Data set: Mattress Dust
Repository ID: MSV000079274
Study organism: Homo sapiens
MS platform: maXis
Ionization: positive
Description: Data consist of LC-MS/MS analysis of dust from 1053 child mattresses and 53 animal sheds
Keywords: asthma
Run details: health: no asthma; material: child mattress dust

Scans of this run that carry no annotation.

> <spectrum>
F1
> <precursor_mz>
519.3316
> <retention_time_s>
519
   mass/charge      Abundance
-----------------------------
      519.3297            100
      517.3676              4
      516.8238              4
      516.3206              2
      419.2238              3
      385.2486              2
      377.2187              2
      359.2031              2
      333.1903              4
      290.1655              4
      289.1673              2
      177.1146              5
      166.0893              2
      144.0775              7
      133.0855              5
      131.0701              2

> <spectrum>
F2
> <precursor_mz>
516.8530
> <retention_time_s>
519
   mass/charge      Abundance
-----------------------------
      514.4489             23
      481.2562             16
      421.2379             19
      419.2100             16
      413.2878             18
      378.2046             25
      377.2157             39
      349.1817             17
      333.1873             60
      289.1615             18
      284.2712             19
      283.2619             64
      277.0988             17
      221.1405             26
      188.1015             21
      187.1346             66
      177.1120             52
      166.0907             31
      145.0148             21
      144.0769             68
      133.0861            100
      124.0789             19
      102.0701             25

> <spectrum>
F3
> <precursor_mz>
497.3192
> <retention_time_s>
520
   mass/charge      Abundance
-----------------------------
      497.3184            100
      494.8102              3
      494.3142              4
      481.2571              3
      472.3056              2
      421.2317              2
      419.2433              3
      378.2199              2
      377.2109              4
      375.1954              2
      333.1857              6
      289.1608              2
      287.1400              2
      221.1359              2
      189.0403              2
      177.1151              5
      166.0916              2
      144.0753              6
      133.0870             10

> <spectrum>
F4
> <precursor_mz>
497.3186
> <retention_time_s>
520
   mass/charge      Abundance
-----------------------------
      497.3179            100
      495.3136              4
      494.8112              4
      494.3058              2
      481.2551              1
      443.3061              2
      437.2385              2
      419.2235              2
      377.2141              3
      375.1914              2
      333.1914              5
      331.1683              2
      290.1612              2
      289.1599              3
      221.1417              2
      177.1136              2
      166.0931              4
      144.0765              3
      133.0846              3
      131.0725              1

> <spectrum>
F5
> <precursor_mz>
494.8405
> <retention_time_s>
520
   mass/charge      Abundance
-----------------------------
      481.2651             40
      463.2528             27
      378.2166             17
      377.2120             49
      375.1988             31
      334.1958             15
      333.1883             66
      303.1421             16
      289.1616             66
      282.2790             21
      233.0689             17
      221.1415             34
      188.1011             18
      177.1128             68
      166.0911             56
      144.0766            100
      134.0894             17
      133.0867             93
      124.0813             18

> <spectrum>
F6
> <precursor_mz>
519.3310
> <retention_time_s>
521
   mass/charge      Abundance
-----------------------------
      519.3309            100
      517.3737             10
      333.1786             11
      283.2783              6
      282.2784             19
      177.1128              7
      166.0905              6
      144.0781              6

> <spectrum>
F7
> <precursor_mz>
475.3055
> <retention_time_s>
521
   mass/charge      Abundance
-----------------------------
      475.3058            100
      473.3460              8
      473.3095              5
      472.8018              3
      472.2934              5
      457.3118              2
      377.2133              3
      333.1879              6
      311.2926              4
      289.1603              8
      282.2806              3
      233.0679              2
      177.1118              6
      166.0914              2
      144.0773              4
      133.0885              7

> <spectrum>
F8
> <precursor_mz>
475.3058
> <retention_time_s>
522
   mass/charge      Abundance
-----------------------------
      475.3046            100
      473.3431              6
      472.7986              5
      472.2981              3
      463.2519              2
      378.2145              2
      377.2137              4
      333.1863              6
      311.2999              2
      289.1640              3
      287.1467              2
      282.2796              4
      233.0720              1
      189.0449              2
      188.1102              2
      177.1122              2
      166.0905              3
      144.0799              4
      133.0882              4

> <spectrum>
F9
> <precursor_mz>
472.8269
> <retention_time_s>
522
   mass/charge      Abundance
-----------------------------
      471.2343             25
      450.7868             26
      443.3071             30
      421.2393             24
      413.2908             32
      378.2176             31
      377.2083             46
      375.2008             34
      334.1924             46
      333.1898            100
      289.1620             50
      233.0692             48
      221.1373             46
      218.0998             27
      178.1185             25
      177.1142             87
      166.0879             38
      144.0762             83
      133.0860             88

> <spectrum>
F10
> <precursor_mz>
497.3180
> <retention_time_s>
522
   mass/charge      Abundance
-----------------------------
      497.3152            100
      494.8163              6
      494.3092              6
      333.1858              5
      289.1635              5
      177.1108              9
      166.0913              6
      144.0749             12
      133.0831              7

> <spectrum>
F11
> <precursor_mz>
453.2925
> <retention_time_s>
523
   mass/charge      Abundance
-----------------------------
      453.2935            100
      451.2986              5
      450.7864              5
      450.2760              7
      377.2062              4
      333.1892              8
      289.1556              5
      177.1122              6
      133.0853              7

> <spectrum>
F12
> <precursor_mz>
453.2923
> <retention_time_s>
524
   mass/charge      Abundance
-----------------------------
      453.2923            100
      451.2820              6
      450.7860              9
      450.2847              8
      437.2355              4
      377.2209              5
      370.2973              4
      369.2906              7
      333.1873              7
      289.1666              4
      277.0924              5
      177.1127              9
      166.0869              4
      144.0776              7
      133.0895              7

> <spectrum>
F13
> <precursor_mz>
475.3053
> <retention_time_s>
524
   mass/charge      Abundance
-----------------------------
      475.3028            100
      473.3389             25
      472.8032             14
      333.1833             13
      311.2945             17
      177.1112             20
      133.0875             26

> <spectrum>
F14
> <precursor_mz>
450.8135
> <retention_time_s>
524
   mass/charge      Abundance
-----------------------------
      437.2331              9
      428.7701              9
      419.2126             11
      393.2128              9
      371.3017             11
      370.2987             26
      369.2960            100
      333.1858             20
      233.0690              9
      177.1140             18
      133.0870             15

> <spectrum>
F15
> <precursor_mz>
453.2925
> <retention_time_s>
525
   mass/charge      Abundance
-----------------------------
      453.2914            100
      450.7875             29
      450.2791             15
      233.0658             17
      144.0795             11

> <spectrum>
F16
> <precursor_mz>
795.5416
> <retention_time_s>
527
   mass/charge      Abundance
-----------------------------
      795.5419            100
      133.0847              3

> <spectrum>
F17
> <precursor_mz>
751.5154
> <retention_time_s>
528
   mass/charge      Abundance
-----------------------------
      751.5150            100
      748.5596              1

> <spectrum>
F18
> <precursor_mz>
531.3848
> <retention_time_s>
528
   mass/charge      Abundance
-----------------------------
      531.3841            100
      450.2650              2

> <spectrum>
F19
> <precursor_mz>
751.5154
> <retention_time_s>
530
   mass/charge      Abundance
-----------------------------
      751.5148            100

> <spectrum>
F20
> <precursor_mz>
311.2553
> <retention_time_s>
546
   mass/charge      Abundance
-----------------------------
      311.2559            100

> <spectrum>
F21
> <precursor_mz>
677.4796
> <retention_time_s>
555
   mass/charge      Abundance
-----------------------------
      677.4796            100
      133.0853              3

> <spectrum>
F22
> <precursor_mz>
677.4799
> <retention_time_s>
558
   mass/charge      Abundance
-----------------------------
      677.4805            100

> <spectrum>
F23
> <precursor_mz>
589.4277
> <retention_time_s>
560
   mass/charge      Abundance
-----------------------------
      589.4273            100

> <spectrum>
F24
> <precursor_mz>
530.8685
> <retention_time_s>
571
   mass/charge      Abundance
-----------------------------
      377.2153             48
      375.1978             29
      333.1852             56
      289.1575             42
      221.1431             39
      177.1117             57
      166.0894             76
      144.0786             76
      133.0876            100
      124.0816             40

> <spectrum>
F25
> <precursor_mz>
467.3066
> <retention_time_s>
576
   mass/charge      Abundance
-----------------------------
      467.3062            100
      437.2289              7
      333.1816              8
      177.1108             11
      133.0875             10

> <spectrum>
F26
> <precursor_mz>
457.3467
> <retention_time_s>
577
   mass/charge      Abundance
-----------------------------
      457.3467            100
      340.3261              9
      339.3231             34
      311.2855              5

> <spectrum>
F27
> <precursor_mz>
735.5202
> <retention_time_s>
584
   mass/charge      Abundance
-----------------------------
      735.5191            100

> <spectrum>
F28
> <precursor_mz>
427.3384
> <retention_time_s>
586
   mass/charge      Abundance
-----------------------------
      427.3383            100
      340.3361              6
      339.3258             23

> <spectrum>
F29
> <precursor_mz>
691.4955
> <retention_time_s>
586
   mass/charge      Abundance
-----------------------------
      691.4958            100
      134.0870              1

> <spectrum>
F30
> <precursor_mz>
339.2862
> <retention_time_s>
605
   mass/charge      Abundance
-----------------------------
      339.2863            100

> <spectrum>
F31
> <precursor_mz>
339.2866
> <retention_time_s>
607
   mass/charge      Abundance
-----------------------------
      339.2852            100

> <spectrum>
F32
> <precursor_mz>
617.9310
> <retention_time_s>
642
   mass/charge      Abundance
-----------------------------
      615.4442            100
      421.2418             36
      419.2163             23
      377.2141             63
      221.1384             24
      188.1013             24
      177.1134             56
      166.0908             51
      144.0770             97
      133.0876             94
      117.0924             29

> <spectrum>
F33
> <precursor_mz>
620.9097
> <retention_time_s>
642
   mass/charge      Abundance
-----------------------------
      620.9080            100
      377.2177              5
      177.1141              7
      144.0750             16

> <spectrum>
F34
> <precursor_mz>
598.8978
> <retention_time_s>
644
   mass/charge      Abundance
-----------------------------
      598.8987            100
      596.2875              6
      471.3243              7
      421.2319              8
      188.0984             11

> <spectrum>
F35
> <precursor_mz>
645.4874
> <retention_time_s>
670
   mass/charge      Abundance
-----------------------------
      645.4912            100
      643.4673              4

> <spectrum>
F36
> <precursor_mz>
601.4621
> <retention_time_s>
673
   mass/charge      Abundance
-----------------------------
      601.4636            100

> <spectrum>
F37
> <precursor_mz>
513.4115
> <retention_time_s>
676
   mass/charge      Abundance
-----------------------------
      513.4117            100
      511.3932              1

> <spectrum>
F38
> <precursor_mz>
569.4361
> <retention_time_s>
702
   mass/charge      Abundance
-----------------------------
      569.4390            100
      383.3235              6

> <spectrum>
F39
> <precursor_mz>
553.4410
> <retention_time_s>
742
   mass/charge      Abundance
-----------------------------
      553.4426            100
      283.2641              4
      255.2308              7
      227.1974              6
